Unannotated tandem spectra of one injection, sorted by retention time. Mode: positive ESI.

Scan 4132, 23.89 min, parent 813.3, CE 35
dominant (> 60 %): m/z 266.3 / 267.3 / 268.2
major (25–60 %): m/z 269.1
minor (5–25 %): m/z 265.3 / 270.2 / 271.2 / 272.3 / 365.1 / 366.1 / 367.2 / 368.3 / 446.4 / 447.4 / 448.3 / 449.2 / 450.2 / 726.5
trace (≤ 5 %): m/z 264.1 / 273.2 / 348.2 / 364.2 / 451.3 / 725.5 / 727.5 / 780.5 / 795.2 / 796.2

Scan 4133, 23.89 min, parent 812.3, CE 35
dominant (> 60 %): m/z 266.2 / 267.2 / 268.2
major (25–60 %): m/z 265.2 / 269.3 / 447.3
minor (5–25 %): m/z 264.2 / 270.2 / 271.2 / 363.3 / 364.3 / 365.2 / 366.2 / 367.3 / 368.2 / 445.2 / 446.3 / 448.3 / 449.3 / 450.3 / 793.5
trace (≤ 5 %): m/z 263.2 / 272.1 / 311.1 / 766.4 / 767.4 / 779.5 / 794.4

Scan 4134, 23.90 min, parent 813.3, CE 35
dominant (> 60 %): m/z 266.2 / 267.3 / 268.2
major (25–60 %): m/z 265.2 / 269.2
minor (5–25 %): m/z 264.2 / 270.2 / 271.2 / 272.2 / 364.2 / 365.2 / 366.1 / 367.2 / 446.2 / 447.2 / 448.3 / 449.3 / 450.3 / 725.3 / 780.3
trace (≤ 5 %): m/z 273.3 / 285.2 / 368.3 / 445.1 / 726.6 / 767.4 / 794.4 / 795.3

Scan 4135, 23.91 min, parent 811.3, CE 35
dominant (> 60 %): m/z 265.2 / 266.2 / 267.2
major (25–60 %): m/z 264.2 / 268.2 / 447.2
minor (5–25 %): m/z 261.1 / 263.2 / 269.2 / 270.3 / 271.2 / 272.2 / 363.2 / 364.2 / 365.2 / 366.2 / 367.2 / 368.2 / 445.3 / 446.3 / 448.4 / 449.3 / 792.6
trace (≤ 5 %): m/z 262.3 / 283.2 / 629.5 / 723.5 / 793.4

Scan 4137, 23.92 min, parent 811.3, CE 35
dominant (> 60 %): m/z 266.2 / 267.2 / 268.2
major (25–60 %): m/z 265.3 / 269.2
minor (5–25 %): m/z 264.2 / 270.2 / 271.3 / 272.2 / 364.3 / 365.3 / 366.2 / 367.2 / 368.2 / 445.4 / 446.3 / 447.2 / 448.2 / 449.2 / 450.3 / 794.3
trace (≤ 5 %): m/z 263.2 / 348.2 / 776.5 / 780.2 / 781.4 / 793.4 / 795.4

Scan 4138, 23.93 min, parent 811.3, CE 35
dominant (> 60 %): m/z 266.2 / 267.2 / 268.2
major (25–60 %): m/z 264.2 / 265.2 / 269.2 / 365.2
minor (5–25 %): m/z 263.2 / 270.3 / 271.4 / 272.2 / 362.8 / 364.1 / 366.1 / 367.2 / 445.4 / 446.3 / 447.1 / 448.2 / 449.3 / 779.4 / 793.4 / 794.2
trace (≤ 5 %): m/z 273.3 / 312.3 / 347.0 / 766.7 / 780.3

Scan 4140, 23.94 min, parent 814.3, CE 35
dominant (> 60 %): m/z 267.2 / 268.2
major (25–60 %): m/z 266.2 / 269.2
minor (5–25 %): m/z 265.2 / 270.2 / 271.3 / 272.3 / 273.2 / 365.2 / 366.3 / 367.3 / 368.3 / 446.2 / 447.2 / 448.3 / 449.3 / 450.3 / 451.3 / 769.4 / 781.4 / 795.4 / 796.3
trace (≤ 5 %): m/z 347.1 / 727.4 / 763.9 / 780.4 / 782.2

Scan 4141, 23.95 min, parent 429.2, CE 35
dominant (> 60 %): m/z 216.2 / 413.2
major (25–60 %): m/z 412.2
minor (5–25 %): m/z 128.1 / 129.1 / 156.2 / 157.2 / 158.2 / 159.1 / 174.2 / 175.1 / 176.2 / 217.1 / 219.2 / 220.2 / 242.2 / 270.2 / 271.3 / 288.2 / 289.1 / 298.3 / 377.3 / 384.8 / 386.2 / 394.1 / 395.2
trace (≤ 5 %): m/z 130.1 / 226.2

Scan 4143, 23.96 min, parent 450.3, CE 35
dominant (> 60 %): m/z 255.2 / 256.0 / 257.0 / 416.2 / 417.2
major (25–60 %): m/z 398.3 / 399.3 / 408.4 / 433.3 / 434.2
minor (5–25 %): m/z 143.1 / 144.2 / 161.2 / 162.3 / 238.1 / 254.3 / 258.1 / 272.7 / 273.8 / 380.3 / 381.3 / 405.2 / 406.3 / 407.3 / 409.3 / 415.5 / 432.7 / 435.3

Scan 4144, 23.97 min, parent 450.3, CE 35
dominant (> 60 %): m/z 406.4 / 416.3 / 433.4
major (25–60 %): m/z 255.0 / 256.1 / 398.2 / 407.4
minor (5–25 %): m/z 143.2 / 144.2 / 161.2 / 220.5 / 221.3 / 237.3 / 253.9 / 257.0 / 258.2 / 293.2 / 364.2 / 370.3 / 379.9 / 387.6 / 388.5 / 389.7 / 415.5 / 419.1 / 432.7 / 442.8
trace (≤ 5 %): m/z 405.1

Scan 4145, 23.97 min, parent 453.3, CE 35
dominant (> 60 %): m/z 408.4 / 435.4
major (25–60 %): m/z 257.0 / 409.4 / 418.1
minor (5–25 %): m/z 256.0 / 258.1 / 295.2 / 366.4 / 367.3 / 400.2
trace (≤ 5 %): m/z 162.2 / 163.2 / 197.0 / 199.3 / 239.2 / 250.3 / 273.2 / 293.2 / 294.3 / 364.4 / 365.3 / 382.2 / 390.4 / 407.3 / 421.6 / 433.9 / 436.3

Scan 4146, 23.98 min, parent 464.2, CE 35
dominant (> 60 %): m/z 421.3 / 431.2 / 448.4
major (25–60 %): m/z 422.4 / 430.6 / 449.0
minor (5–25 %): m/z 325.3 / 327.3 / 380.6 / 385.1 / 395.0 / 413.1 / 420.3 / 447.5 / 456.8
trace (≤ 5 %): m/z 256.3 / 299.2 / 323.1 / 366.1 / 367.3 / 377.5 / 378.4 / 401.8 / 403.3 / 404.3 / 412.4 / 433.5 / 450.0

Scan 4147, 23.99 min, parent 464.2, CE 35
dominant (> 60 %): m/z 430.0
major (25–60 %): m/z 420.3 / 447.3 / 448.1
minor (5–25 %): m/z 171.2 / 376.5 / 394.0 / 412.1 / 419.2 / 421.3 / 446.4 / 456.1
trace (≤ 5 %): m/z 172.1 / 209.4 / 254.1 / 283.1 / 298.2 / 313.4 / 328.5 / 341.2 / 357.8 / 359.7 / 375.0 / 383.8 / 405.4 / 429.0 / 433.4 / 444.3

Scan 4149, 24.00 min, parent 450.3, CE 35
dominant (> 60 %): m/z 255.1 / 256.0 / 257.1
major (25–60 %): m/z 398.1 / 416.2 / 417.3 / 433.0 / 434.0
minor (5–25 %): m/z 143.2 / 144.2 / 160.2 / 161.2 / 162.2 / 237.1 / 238.2 / 239.1 / 254.2 / 258.1 / 275.1 / 380.3 / 399.3 / 405.4 / 406.5 / 407.4 / 408.4 / 409.3 / 415.3 / 435.1

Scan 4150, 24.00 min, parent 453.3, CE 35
dominant (> 60 %): m/z 408.3
major (25–60 %): m/z 255.9 / 257.0 / 409.3 / 418.2 / 435.4
minor (5–25 %): m/z 239.0 / 258.1 / 294.1 / 366.4 / 400.2 / 407.2 / 417.4 / 434.7 / 436.1
trace (≤ 5 %): m/z 143.1 / 144.4 / 145.3 / 161.2 / 162.2 / 163.3 / 238.1 / 295.1 / 364.4 / 382.2 / 390.4 / 391.3 / 436.8

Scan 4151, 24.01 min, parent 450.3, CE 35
dominant (> 60 %): m/z 406.3 / 416.3 / 433.3
major (25–60 %): m/z 254.4 / 255.2 / 256.2 / 257.1 / 398.3 / 407.3 / 415.4 / 434.1
minor (5–25 %): m/z 162.3 / 231.5 / 237.2 / 238.0 / 258.1 / 273.2 / 274.2 / 299.5 / 362.3 / 363.4 / 364.3 / 364.9 / 380.3 / 405.2 / 419.2 / 435.2 / 442.3

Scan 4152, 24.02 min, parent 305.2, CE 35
dominant (> 60 %): m/z 287.1
minor (5–25 %): m/z 152.2 / 164.1 / 170.2 / 182.1
trace (≤ 5 %): m/z 136.0

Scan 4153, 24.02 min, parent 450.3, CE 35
dominant (> 60 %): m/z 254.2 / 255.1 / 405.3 / 415.3 / 432.2
major (25–60 %): m/z 256.0 / 361.1 / 369.1 / 387.1 / 397.3 / 414.6 / 433.2
minor (5–25 %): m/z 161.1 / 219.1 / 237.2 / 257.1 / 283.2 / 298.2 / 315.3 / 329.1 / 343.1 / 363.4 / 370.8 / 404.4 / 406.2 / 426.6 / 427.9 / 440.9

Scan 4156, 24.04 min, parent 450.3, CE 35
dominant (> 60 %): m/z 256.0 / 407.4 / 417.2 / 434.5
major (25–60 %): m/z 255.0 / 257.0 / 399.3 / 408.5
minor (5–25 %): m/z 144.3 / 162.2 / 238.2 / 239.1 / 258.1 / 274.2 / 347.3 / 348.3 / 363.8 / 381.3 / 389.2 / 390.2 / 392.3 / 405.4 / 406.2 / 416.2 / 420.2 / 433.8 / 435.3 / 443.3

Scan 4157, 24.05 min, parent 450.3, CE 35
dominant (> 60 %): m/z 254.9 / 256.1 / 406.3 / 416.2 / 433.4
major (25–60 %): m/z 257.1 / 398.2 / 405.2 / 407.3 / 434.1
minor (5–25 %): m/z 161.3 / 162.2 / 199.3 / 238.2 / 239.2 / 258.2 / 272.6 / 344.2 / 350.7 / 363.5 / 364.4 / 380.1 / 400.2 / 415.4 / 419.4 / 432.5 / 434.9 / 442.2

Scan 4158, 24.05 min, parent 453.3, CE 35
dominant (> 60 %): m/z 408.3 / 435.6
major (25–60 %): m/z 256.1 / 257.1 / 409.4 / 418.3
minor (5–25 %): m/z 163.2 / 238.4 / 239.2 / 258.1 / 275.1 / 354.7 / 366.4 / 381.8 / 389.6 / 400.0 / 417.3 / 434.9 / 436.9 / 443.6
trace (≤ 5 %): m/z 162.2 / 199.3 / 293.2 / 364.2 / 383.8 / 407.1 / 421.4 / 444.5

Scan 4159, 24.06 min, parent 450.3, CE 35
dominant (> 60 %): m/z 255.1 / 405.3 / 432.2
major (25–60 %): m/z 254.1 / 256.1 / 369.1 / 404.4 / 415.3 / 433.1
minor (5–25 %): m/z 160.2 / 237.3 / 238.2 / 252.9 / 257.2 / 282.9 / 283.7 / 315.2 / 329.1 / 361.3 / 362.5 / 363.2 / 387.1 / 396.5 / 397.3 / 406.3 / 414.3 / 417.2 / 440.9

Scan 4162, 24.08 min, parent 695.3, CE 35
dominant (> 60 %): m/z 663.2
major (25–60 %): m/z 538.3 / 556.2
minor (5–25 %): m/z 645.3 / 676.3 / 677.4
trace (≤ 5 %): m/z 506.4 / 524.2 / 530.4 / 531.4 / 539.2 / 548.4 / 549.4 / 613.2 / 631.2 / 643.2 / 644.3 / 658.4 / 659.4 / 661.3

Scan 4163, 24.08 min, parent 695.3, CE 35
dominant (> 60 %): m/z 663.3 / 664.3
major (25–60 %): m/z 538.3
minor (5–25 %): m/z 539.3 / 556.3 / 557.4 / 645.3 / 646.4 / 677.3 / 678.5
trace (≤ 5 %): m/z 506.2 / 524.3 / 531.4 / 549.4 / 613.4 / 632.4 / 644.3 / 650.3 / 659.8

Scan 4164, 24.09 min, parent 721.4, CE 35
dominant (> 60 %): m/z 690.4 / 691.3
minor (5–25 %): m/z 559.4 / 560.4 / 561.4 / 562.4 / 576.3 / 577.4 / 578.3 / 579.4 / 672.3 / 673.4 / 689.5 / 705.4
trace (≤ 5 %): m/z 544.6 / 545.4 / 546.5 / 558.3 / 580.4 / 639.2 / 640.3 / 641.1 / 657.2 / 658.3 / 659.4 / 675.4 / 677.3 / 704.3

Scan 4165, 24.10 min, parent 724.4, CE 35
dominant (> 60 %): m/z 691.4 / 692.4
minor (5–25 %): m/z 559.3 / 560.5 / 561.4 / 562.4 / 577.4 / 578.4 / 579.4 / 580.4 / 673.4 / 674.4 / 690.5
trace (≤ 5 %): m/z 545.3 / 546.2 / 563.4 / 564.4 / 566.2 / 581.4 / 640.3 / 641.3 / 658.4 / 659.4 / 676.3 / 679.4 / 689.6 / 705.3 / 706.4

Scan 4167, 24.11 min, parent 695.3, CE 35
dominant (> 60 %): m/z 663.2
major (25–60 %): m/z 538.2 / 556.3
minor (5–25 %): m/z 539.3 / 557.4 / 645.2 / 664.2 / 675.4 / 676.3 / 677.2
trace (≤ 5 %): m/z 524.2 / 530.4 / 547.3 / 548.4 / 631.2 / 642.3 / 643.3 / 646.2 / 660.4 / 661.3 / 678.3

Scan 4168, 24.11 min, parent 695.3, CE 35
dominant (> 60 %): m/z 663.2 / 664.3
major (25–60 %): m/z 538.3 / 539.4 / 556.4
minor (5–25 %): m/z 557.3 / 645.3 / 646.2 / 677.3 / 678.4
trace (≤ 5 %): m/z 506.4 / 517.0 / 524.2 / 525.3 / 531.4 / 532.2 / 549.4 / 555.7 / 613.3 / 614.2 / 631.2 / 632.3 / 644.3 / 651.3 / 659.4 / 660.5

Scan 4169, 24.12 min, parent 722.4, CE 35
dominant (> 60 %): m/z 691.4 / 692.4
minor (5–25 %): m/z 559.3 / 560.3 / 561.3 / 562.3 / 577.4 / 578.4 / 579.4 / 580.3 / 673.3 / 674.3 / 690.6 / 705.3
trace (≤ 5 %): m/z 545.5 / 546.4 / 547.3 / 563.4 / 564.2 / 581.3 / 639.7 / 640.6 / 641.4 / 658.2 / 675.4 / 676.3 / 678.3 / 706.3

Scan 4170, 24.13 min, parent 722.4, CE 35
dominant (> 60 %): m/z 690.4 / 691.4
minor (5–25 %): m/z 558.3 / 559.3 / 560.4 / 561.3 / 576.3 / 577.3 / 578.3 / 579.4 / 672.3 / 673.4 / 689.4 / 704.4 / 705.4
trace (≤ 5 %): m/z 527.4 / 547.1 / 562.4 / 565.2 / 566.2 / 580.4 / 639.3 / 640.4 / 656.8 / 658.4 / 659.4 / 675.1 / 677.3

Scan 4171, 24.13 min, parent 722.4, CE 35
dominant (> 60 %): m/z 689.3 / 690.4
minor (5–25 %): m/z 558.4 / 559.4 / 560.3 / 561.3 / 576.4 / 577.3 / 578.4 / 579.4 / 671.4 / 672.3 / 688.1 / 704.3
trace (≤ 5 %): m/z 543.5 / 545.2 / 557.5 / 562.4 / 565.0 / 575.5 / 580.5 / 639.3 / 640.2 / 656.2 / 657.3 / 674.4 / 676.3 / 703.3

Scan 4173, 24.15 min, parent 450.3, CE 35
dominant (> 60 %): m/z 433.7
major (25–60 %): m/z 256.0 / 407.3 / 408.4 / 434.9
minor (5–25 %): m/z 254.3 / 255.1 / 257.1 / 258.1 / 380.2 / 398.3 / 399.3 / 405.3 / 406.2 / 409.4 / 416.3 / 432.3 / 432.9
trace (≤ 5 %): m/z 273.0 / 299.4 / 370.3 / 378.2 / 381.2 / 388.3 / 389.2 / 415.3 / 417.3 / 443.0

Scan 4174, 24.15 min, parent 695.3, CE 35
dominant (> 60 %): m/z 663.2
major (25–60 %): m/z 538.3 / 556.3
minor (5–25 %): m/z 645.3 / 676.3 / 677.4
trace (≤ 5 %): m/z 524.3 / 531.4 / 539.2 / 613.2 / 631.4 / 643.5 / 644.7 / 661.4

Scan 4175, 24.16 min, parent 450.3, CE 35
dominant (> 60 %): m/z 406.3
major (25–60 %): m/z 407.4 / 433.4
minor (5–25 %): m/z 299.4 / 388.5 / 419.4 / 428.9 / 434.4 / 442.3
trace (≤ 5 %): m/z 160.1 / 251.2 / 256.2 / 261.3 / 283.2 / 293.2 / 298.3 / 300.4 / 317.3 / 334.5 / 338.4 / 344.2 / 364.3 / 374.5 / 378.2 / 390.5 / 415.5 / 416.3 / 432.8

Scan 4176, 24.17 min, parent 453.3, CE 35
dominant (> 60 %): m/z 408.4
major (25–60 %): m/z 409.3
minor (5–25 %): m/z 435.3
trace (≤ 5 %): m/z 199.2 / 238.2 / 249.2 / 250.2 / 251.1 / 293.0 / 295.2 / 296.3 / 362.1 / 365.4 / 366.4 / 367.4 / 381.5 / 390.2 / 391.5 / 400.1 / 404.6 / 417.3 / 418.2 / 436.1 / 444.4

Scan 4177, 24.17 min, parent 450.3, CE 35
dominant (> 60 %): m/z 405.3 / 432.3
major (25–60 %): m/z 298.3 / 406.4
minor (5–25 %): m/z 173.1 / 201.2 / 284.3 / 293.4 / 299.4 / 300.4 / 348.2 / 351.4 / 362.3 / 363.4 / 365.9 / 369.0 / 369.6 / 373.3 / 387.3 / 393.2 / 396.3 / 404.3 / 414.3 / 441.4
trace (≤ 5 %): m/z 151.0 / 199.3 / 334.7 / 377.2

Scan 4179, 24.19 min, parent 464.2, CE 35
dominant (> 60 %): m/z 430.3 / 431.2 / 447.9
major (25–60 %): m/z 429.6 / 448.9
minor (5–25 %): m/z 393.9 / 395.1 / 412.2 / 413.2 / 421.4 / 447.0
trace (≤ 5 %): m/z 171.2 / 175.1 / 176.2 / 193.2 / 213.2 / 214.2 / 275.2 / 276.1 / 370.4 / 376.9 / 385.2 / 411.4 / 419.3 / 420.4 / 422.3 / 423.3 / 445.5

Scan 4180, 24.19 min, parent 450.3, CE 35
dominant (> 60 %): m/z 407.3
major (25–60 %): m/z 408.3 / 434.3
minor (5–25 %): m/z 300.4 / 389.2 / 399.3
trace (≤ 5 %): m/z 199.4 / 248.4 / 270.3 / 284.3 / 285.3 / 292.1 / 293.0 / 295.2 / 311.5 / 318.4 / 330.3 / 365.3 / 366.3 / 371.3 / 390.2 / 392.4 / 398.4 / 416.3 / 430.3 / 432.4 / 435.3 / 436.1

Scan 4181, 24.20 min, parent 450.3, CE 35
dominant (> 60 %): m/z 406.2 / 433.3
major (25–60 %): m/z 299.2 / 407.3
minor (5–25 %): m/z 256.0 / 271.3 / 300.3 / 310.3 / 360.9 / 388.1 / 389.0 / 397.1 / 398.4 / 415.2 / 416.3 / 418.5 / 434.5 / 442.6
trace (≤ 5 %): m/z 269.1 / 283.2 / 290.8 / 309.2 / 331.3 / 370.1 / 393.5 / 394.9 / 435.4 / 441.9

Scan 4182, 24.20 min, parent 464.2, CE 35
dominant (> 60 %): m/z 430.1
major (25–60 %): m/z 448.0
minor (5–25 %): m/z 171.2 / 394.1 / 412.2 / 420.3 / 421.3 / 447.2
trace (≤ 5 %): m/z 174.3 / 213.3 / 276.1 / 286.4 / 368.4 / 393.5 / 410.1 / 411.3 / 419.4 / 446.3 / 456.0

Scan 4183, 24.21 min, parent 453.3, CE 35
dominant (> 60 %): m/z 408.3
major (25–60 %): m/z 409.3 / 435.5
minor (5–25 %): m/z 199.3 / 417.4 / 434.9
trace (≤ 5 %): m/z 200.2 / 203.4 / 242.2 / 249.2 / 250.2 / 252.5 / 257.2 / 295.1 / 311.3 / 329.9 / 348.7 / 364.2 / 365.1 / 366.0 / 367.3 / 390.4 / 407.4 / 419.8 / 424.6 / 430.5 / 443.6 / 444.4

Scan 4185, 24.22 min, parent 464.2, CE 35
dominant (> 60 %): m/z 430.2 / 431.2 / 447.8
major (25–60 %): m/z 429.5 / 448.9
minor (5–25 %): m/z 394.1 / 395.1 / 411.6 / 412.3 / 413.2 / 421.3 / 422.3 / 446.5
trace (≤ 5 %): m/z 171.2 / 174.2 / 175.3 / 176.1 / 214.1 / 255.9 / 257.1 / 276.1 / 280.9 / 384.2 / 385.3 / 419.2 / 420.2 / 423.4 / 432.1

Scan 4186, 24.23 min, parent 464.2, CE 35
dominant (> 60 %): m/z 430.4
major (25–60 %): m/z 429.7 / 448.0
minor (5–25 %): m/z 171.2 / 394.1 / 411.7 / 412.3 / 420.2 / 421.2 / 446.3 / 447.2
trace (≤ 5 %): m/z 175.2 / 194.2 / 255.2 / 256.0 / 277.2 / 294.4 / 297.3 / 298.2 / 359.3 / 381.0 / 383.1 / 384.1 / 393.3 / 403.4 / 419.0 / 433.3 / 456.2

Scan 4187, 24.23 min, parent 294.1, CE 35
dominant (> 60 %): m/z 276.1
major (25–60 %): m/z 248.2
minor (5–25 %): m/z 275.4
trace (≤ 5 %): m/z 130.1 / 159.2 / 177.1 / 188.1 / 203.3 / 205.2 / 231.2 / 247.5 / 249.2 / 258.2

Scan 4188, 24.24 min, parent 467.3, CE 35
dominant (> 60 %): m/z 432.3
major (25–60 %): m/z 422.3 / 450.0
minor (5–25 %): m/z 213.1 / 214.3 / 256.1 / 257.0 / 275.3 / 276.1 / 277.3 / 396.0 / 413.6 / 414.3 / 423.3 / 431.5 / 449.1
trace (≤ 5 %): m/z 176.1 / 212.2 / 215.3 / 232.2 / 250.3 / 258.0 / 294.1 / 295.2 / 296.2 / 378.3 / 404.3 / 430.7

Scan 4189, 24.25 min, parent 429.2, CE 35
dominant (> 60 %): m/z 413.3
major (25–60 %): m/z 175.2 / 412.2
minor (5–25 %): m/z 129.2 / 132.2 / 156.1 / 157.1 / 158.1 / 159.1 / 174.1 / 176.1 / 177.2 / 220.2 / 238.1 / 241.3 / 244.2 / 245.2 / 246.2 / 270.1 / 271.3 / 272.2 / 288.3 / 289.2 / 367.3 / 368.3 / 377.2 / 386.3 / 395.2

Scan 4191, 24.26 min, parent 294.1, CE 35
dominant (> 60 %): m/z 275.2 / 276.2
major (25–60 %): m/z 248.2
minor (5–25 %): m/z 130.1 / 188.1 / 247.1 / 249.1 / 277.2
trace (≤ 5 %): m/z 159.1 / 176.1 / 177.1 / 203.3 / 205.1 / 230.3 / 231.2 / 258.2

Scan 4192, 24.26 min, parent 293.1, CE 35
dominant (> 60 %): m/z 275.1
minor (5–25 %): m/z 247.2
trace (≤ 5 %): m/z 130.1 / 159.1 / 176.2 / 188.1 / 230.2 / 248.2 / 249.2 / 257.1

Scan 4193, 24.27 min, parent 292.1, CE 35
dominant (> 60 %): m/z 274.1
minor (5–25 %): m/z 246.2
trace (≤ 5 %): m/z 130.0 / 159.2 / 175.2 / 188.0 / 205.2 / 229.2 / 245.3 / 247.2 / 248.1 / 256.1

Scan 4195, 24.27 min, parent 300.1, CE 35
dominant (> 60 %): m/z 284.2
minor (5–25 %): m/z 255.2 / 256.2
trace (≤ 5 %): m/z 136.3 / 137.1 / 196.2 / 197.1 / 239.1 / 257.2 / 266.2

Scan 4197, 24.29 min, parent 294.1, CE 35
dominant (> 60 %): m/z 275.2 / 276.2
major (25–60 %): m/z 247.1 / 248.1
minor (5–25 %): m/z 130.1 / 188.1 / 249.2 / 277.2
trace (≤ 5 %): m/z 118.1 / 131.1 / 159.1 / 176.1 / 177.2 / 189.1 / 203.1 / 205.1 / 230.3 / 231.2 / 257.2 / 258.1

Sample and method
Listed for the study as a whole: Medicago truncatula, blank sample
Mass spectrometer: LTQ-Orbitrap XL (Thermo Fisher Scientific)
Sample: cultivar: Jemalong A17; tissue: shoot; treatment: 13C-labeled; organism: Medicago truncatula
Study: Medicago truncatula shoot metabolite analysis using stable isotopes
Repository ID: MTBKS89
